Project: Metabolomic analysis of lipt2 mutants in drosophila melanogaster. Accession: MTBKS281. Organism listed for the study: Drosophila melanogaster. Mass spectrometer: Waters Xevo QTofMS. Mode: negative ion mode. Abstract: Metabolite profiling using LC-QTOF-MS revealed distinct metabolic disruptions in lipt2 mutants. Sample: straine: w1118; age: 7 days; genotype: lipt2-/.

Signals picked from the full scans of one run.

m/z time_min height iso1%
121.034 13.85 7.1e0 -
191.092 13.85 6.1e0 -
157.996 13.86 2.2e1 -
371.131 13.86 8.1e0 -
120.929 13.87 1.0e1 -
159.106 13.87 9.1e0 -
103.042 13.87 6.1e0 -
110.901 13.89 1.6e1 -
135.041 13.89 9.1e0 -
352.952 13.89 5.1e0 -
266.131 13.89 3.0e0 -
116.970 13.90 2.2e1 -
135.054 13.90 7.8e0 -
210.958 13.90 4.1e0 -
168.993 13.92 1.1e1 -
134.945 13.92 1.0e1 -
83.026 13.92 4.4e0 -
223.020 13.93 8.6e0 -
175.093 13.93 5.1e0 -
117.016 13.93 5.0e0 -
197.807 13.93 3.0e0 -
118.932 13.94 2.3e1 -
143.850 13.94 2.0e0 -
143.032 13.95 1.3e1 -
74.939 13.95 8.1e0 -
116.974 13.96 1.9e1 -
102.958 13.96 1.5e1 -
128.003 13.96 7.5e0 -
184.062 13.97 1.5e1 -
117.020 13.97 9.1e0 -
105.021 13.97 5.1e0 -
132.949 13.99 2.6e1 -
100.938 13.99 2.2e1 -
182.990 13.99 2.0e1 -
219.045 13.99 2.0e1 -
290.146 13.99 7.1e0 -
254.974 13.99 3.1e0 -
169.051 14.01 1.3e1 -
74.943 14.01 1.2e1 -
376.260 14.01 1.1e1 -
